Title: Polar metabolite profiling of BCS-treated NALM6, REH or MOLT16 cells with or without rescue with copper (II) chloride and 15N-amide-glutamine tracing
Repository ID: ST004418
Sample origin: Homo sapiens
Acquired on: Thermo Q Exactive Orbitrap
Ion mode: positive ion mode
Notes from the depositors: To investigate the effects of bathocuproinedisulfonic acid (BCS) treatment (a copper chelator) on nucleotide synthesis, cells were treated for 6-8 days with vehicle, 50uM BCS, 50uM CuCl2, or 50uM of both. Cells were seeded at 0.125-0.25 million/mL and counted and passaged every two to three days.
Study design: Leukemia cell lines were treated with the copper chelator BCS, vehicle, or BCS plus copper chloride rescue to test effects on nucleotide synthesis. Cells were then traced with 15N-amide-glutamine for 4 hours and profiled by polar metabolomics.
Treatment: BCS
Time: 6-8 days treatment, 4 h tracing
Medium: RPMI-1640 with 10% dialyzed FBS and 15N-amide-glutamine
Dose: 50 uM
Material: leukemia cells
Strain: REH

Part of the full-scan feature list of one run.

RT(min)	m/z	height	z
19.09	843.797	2.9e5	-
19.09	789.816	2.6e5	-
19.09	792.289	2.5e5	-
19.09	418.960	2.3e5	-
19.09	677.308	2.0e5	-
19.09	107.641	1.7e5	-
19.09	77.204	1.5e5	-
19.11	625.784	7.8e5	-
19.11	959.752	7.6e5	-
19.11	340.859	6.3e5	-
19.11	855.758	5.5e5	-
19.11	939.747	4.2e5	-
19.11	111.092	4.0e5	-
19.11	169.980	3.7e5	-
19.11	876.272	3.6e5	-
19.11	675.334	3.5e5	-
19.11	719.300	3.2e5	-
19.11	73.196	2.3e5	-
19.11	88.978	2.2e5	-
19.11	85.219	1.8e5	-
19.11	82.089	1.3e5	-
19.14	917.764	9.2e5	-
19.14	910.719	6.4e5	-
19.14	590.856	6.3e5	-
19.14	637.793	6.1e5	1
19.14	170.950	5.8e5	-
19.14	848.713	5.2e5	-
19.14	340.863	5.1e5	-
19.14	761.790	4.4e5	-
19.14	168.953	4.2e5	-
19.14	666.320	3.7e5	-
19.14	907.273	3.7e5	-
19.14	70.315	3.5e5	-
19.14	644.338	3.3e5	-
19.14	77.204	1.5e5	-
19.16	937.775	9.8e5	-
19.16	862.805	9.6e5	-
19.16	801.810	8.2e5	-
19.16	398.883	5.8e5	-
19.16	663.845	5.2e5	-
19.16	870.696	4.6e5	-
19.16	885.291	4.3e5	-
19.16	235.014	3.8e5	-
19.16	526.832	3.2e5	-
19.16	854.788	2.9e5	-
19.16	317.915	2.8e5	-
19.16	770.808	2.2e5	-
19.16	163.112	2.2e5	-
19.16	356.912	2.0e5	-
19.19	549.870	5.6e5	-
19.19	728.319	4.4e5	-
19.19	655.328	4.0e5	-
19.19	484.895	3.2e5	-
19.19	413.265	3.1e5	-
19.19	908.741	2.6e5	-
19.19	77.643	1.8e5	-
19.19	582.840	1.6e5	-
19.19	74.060	1.3e5	-
19.21	84.964	5.2e5	-
19.21	812.801	2.7e5	-
19.21	358.879	2.7e5	-
19.21	128.974	1.8e5	-
19.21	123.056	1.8e5	-
19.21	202.922	1.5e5	-
19.21	89.107	1.1e5	-
19.24	128.993	8.7e5	-
19.24	234.823	2.7e5	-
19.26	131.086	5.1e5	-
19.26	286.927	3.3e5	-
19.26	751.767	2.5e5	-
19.26	226.936	2.3e5	-
19.26	279.158	2.2e5	-
19.26	919.735	2.1e5	-
19.26	378.878	2.0e5	-
19.26	237.163	1.9e5	-
19.26	128.980	1.1e5	-
19.28	215.223	1.8e5	-
19.31	306.263	2.6e5	-
19.31	235.011	1.9e5	-
19.31	141.139	1.7e5	-
19.31	136.062	1.4e5	-
19.31	250.177	1.2e5	-
19.33	172.153	2.3e5	-
19.33	234.077	2.0e5	-
19.33	331.208	1.3e5	-
19.33	128.985	8.1e4	-
19.36	312.906	1.8e5	-
19.36	261.130	1.6e5	-
19.36	179.064	1.2e5	-
19.36	329.004	1.1e5	-
19.36	148.061	1.0e5	-
19.38	158.097	2.4e5	-
19.38	280.135	1.2e5	-
19.38	173.201	1.1e5	-
19.38	433.330	9.2e4	-
19.38	128.144	9.1e4	-
19.38	205.086	8.1e4	-
19.38	162.929	7.9e4	-
19.40	135.081	6.4e5	-
19.40	147.169	2.1e5	-
19.40	444.850	1.5e5	-
19.40	125.071	1.4e5	-
19.40	416.000	1.1e5	-
19.40	227.183	1.0e5	-
19.43	140.972	5.0e5	-
19.43	180.964	4.1e5	-
19.43	170.097	1.8e5	-
19.43	296.130	1.4e5	-
19.43	206.943	1.3e5	-
19.43	144.982	1.2e5	-
19.43	793.762	1.1e5	-
19.43	484.843	9.5e4	-
19.43	175.090	7.8e4	-
19.43	202.181	7.6e4	-
19.45	625.799	9.0e4	-
19.48	203.223	1.9e5	-
19.48	199.144	1.0e5	-
19.48	269.099	9.4e4	-
19.48	309.226	7.6e4	-
19.50	74.097	9.5e5	1
19.53	399.249	1.8e5	-
19.53	184.181	1.7e5	-
19.53	112.112	1.2e5	-
19.53	327.007	9.6e4	-
19.55	195.123	1.6e5	-
19.55	914.760	1.2e5	-
19.55	290.240	9.7e4	-
19.55	746.796	8.2e4	-
19.58	228.195	2.1e5	-
19.58	798.745	8.9e4	-
19.58	150.027	8.8e4	-
19.58	157.134	8.7e4	-
19.58	170.118	8.0e4	-
19.58	144.921	7.9e4	-
19.60	692.780	1.7e5	-
19.60	524.821	1.6e5	-
19.60	922.749	1.2e5	-
19.60	754.779	1.1e5	-
19.60	117.102	1.1e5	-
19.60	838.760	1.0e5	-
19.60	816.783	8.8e4	-
19.60	900.765	8.4e4	-
19.60	251.185	8.0e4	-
19.63	396.847	8.6e5	-
19.63	462.820	6.1e5	-
19.63	139.123	4.8e5	1
19.63	568.783	3.4e5	-
19.63	502.813	3.4e5	-
19.63	440.837	2.2e5	-
19.63	415.008	1.9e5	-
19.63	224.912	1.9e5	-
19.63	502.839	1.8e5	-
19.63	670.802	1.6e5	-
19.63	480.856	1.6e5	-
19.63	648.819	1.6e5	-
19.63	630.781	1.6e5	-
19.63	674.742	1.5e5	-
19.63	586.820	1.5e5	-
19.63	268.902	1.4e5	-
19.63	546.805	1.4e5	-
19.63	542.859	1.3e5	-
19.63	608.803	1.3e5	-
19.63	732.801	1.3e5	-
19.63	608.777	1.3e5	-
19.63	714.764	1.1e5	-
19.63	652.766	1.1e5	-
19.63	330.875	8.2e4	-
19.63	436.840	7.8e4	-
19.63	124.087	7.6e4	-
19.65	334.873	4.0e5	-
19.65	418.855	2.4e5	-
19.65	584.757	2.2e5	-
19.65	312.891	2.1e5	-
19.65	239.149	1.4e5	-
19.65	564.837	1.4e5	-
19.65	228.909	1.2e5	-
19.65	186.918	1.2e5	-
19.65	708.755	1.1e5	-
19.65	396.873	1.1e5	-
19.65	580.812	1.1e5	-
19.65	668.740	9.3e4	-
19.65	646.757	9.2e4	-
19.65	730.739	8.9e4	-
19.65	624.747	8.3e4	-
19.65	138.091	8.1e4	-
19.65	562.776	8.0e4	-
19.65	748.769	7.7e4	-
19.65	690.718	7.6e4	-
19.68	412.821	5.6e5	-
19.68	478.794	3.9e5	-
19.68	518.787	2.1e5	-
19.68	456.812	1.5e5	-
19.68	602.794	1.3e5	-
19.68	686.772	1.3e5	-
19.68	624.773	1.1e5	-
19.68	664.793	1.1e5	-
19.68	540.796	1.0e5	-
19.68	144.934	9.9e4	-
19.68	640.748	8.4e4	-
19.70	372.828	7.0e5	-
19.70	534.762	1.5e5	-
19.70	600.732	1.4e5	-
19.70	434.829	1.3e5	-
19.70	680.763	1.3e5	-
19.70	518.813	1.2e5	-
19.70	702.746	1.2e5	-
19.70	558.829	1.1e5	-
19.70	374.826	9.8e4	-
19.70	196.938	8.9e4	-
19.70	662.731	8.9e4	-
19.70	724.730	7.7e4	-
19.73	494.768	3.1e5	-
19.73	350.847	2.6e5	-
19.73	143.040	2.3e5	-
19.73	328.865	1.6e5	-
19.73	472.786	1.3e5	-
19.73	596.786	1.2e5	-
19.73	496.831	1.2e5	-
19.73	616.702	1.2e5	-
19.73	144.922	1.1e5	-
19.73	618.765	1.1e5	-
19.73	412.847	9.6e4	-
19.73	550.737	9.4e4	-
19.73	656.722	9.0e4	-
19.73	430.793	8.8e4	-
19.73	534.787	8.6e4	-
19.73	556.766	8.3e4	-
19.73	678.702	7.9e4	-
19.75	388.802	5.6e5	-
19.75	428.795	3.8e5	-
19.75	510.742	2.5e5	-
19.75	450.803	1.3e5	-
19.75	512.805	1.3e5	-
19.75	390.801	1.2e5	-
19.75	574.804	1.1e5	-
19.75	634.739	1.1e5	-
19.75	718.721	1.0e5	-
19.75	572.740	8.3e4	-
19.75	512.740	7.6e4	-
19.78	366.820	2.6e5	-
19.78	202.892	2.0e5	-
19.78	488.760	1.3e5	-
19.78	612.757	1.2e5	-
19.78	650.714	9.8e4	-
19.78	632.677	9.4e4	-
19.78	734.696	9.0e4	-
19.78	550.761	8.6e4	-
19.80	404.776	4.2e5	-
19.80	444.769	2.9e5	-
19.80	324.829	2.0e5	-
19.80	526.716	2.0e5	-
19.80	466.777	1.6e5	-
19.80	160.894	1.3e5	-
19.80	164.898	1.0e5	-
19.80	428.820	9.9e4	-
19.80	696.737	8.2e4	-
19.80	446.768	8.2e4	-
19.83	160.909	1.4e5	-
19.83	406.774	1.2e5	-
19.83	712.713	1.1e5	-
19.83	750.665	1.1e5	-
19.83	160.907	1.0e5	-
19.85	119.086	4.0e5	-
19.85	123.040	2.0e5	-
19.85	80.954	1.9e5	-
19.85	172.133	1.7e5	-
19.85	444.795	1.6e5	-
19.85	344.838	1.6e5	-
19.85	628.732	1.5e5	-
19.85	504.735	1.4e5	-
19.85	244.883	1.1e5	-
19.85	648.652	7.9e4	-
19.88	74.097	8.5e5	-
19.88	338.804	8.4e5	-
19.88	129.139	6.5e5	-
19.88	340.803	2.4e5	-
19.88	218.866	2.4e5	-
19.88	606.753	1.7e5	-
19.88	528.779	1.5e5	-
19.88	590.778	1.3e5	-
19.88	566.732	1.1e5	-
19.88	462.742	1.0e5	-
19.88	156.946	8.0e4	-
19.91	212.095	8.4e5	1
19.91	113.107	4.1e5	-
19.91	382.794	3.3e5	-
19.91	420.750	3.3e5	-
19.91	250.050	2.5e5	-
19.91	460.744	2.2e5	-
19.91	282.146	1.8e5	-
19.91	356.777	1.7e5	-
19.91	544.754	1.5e5	-
19.91	666.689	1.3e5	-
19.91	728.688	1.2e5	-
19.91	766.640	1.1e5	1
19.91	544.689	8.7e4	-
19.91	844.614	7.6e4	-
19.91	139.018	7.6e4	-
19.93	96.928	8.4e5	-
19.93	88.076	6.1e5	-
19.93	260.857	3.2e5	-
19.93	232.841	2.7e5	-
19.93	138.920	1.9e5	-
19.93	644.706	1.9e5	-
19.93	360.813	1.8e5	-
19.93	542.691	1.7e5	-
19.93	376.786	1.6e5	-
19.93	422.749	1.4e5	-
19.93	239.139	1.1e5	-
19.93	682.659	9.6e4	-
19.93	828.644	9.6e4	-
19.93	384.792	9.2e4	-
19.93	604.691	7.9e4	-
19.96	180.872	2.2e5	-
19.96	460.769	1.9e5	-
19.96	476.717	1.5e5	-
19.96	622.723	1.4e5	-
19.96	582.707	1.3e5	-
19.96	520.709	1.1e5	-
19.96	414.743	1.0e5	-
19.96	400.766	8.7e4	-
19.96	234.839	8.5e4	-
19.96	119.040	8.3e4	-
19.98	560.725	1.7e5	-
19.98	660.680	1.3e5	-
19.98	172.920	8.3e4	-
19.98	478.715	7.9e4	-
19.98	850.622	7.8e4	-
19.98	476.743	7.8e4	-
19.98	782.615	7.7e4	-
28.52	1060.642	7.7e4	-
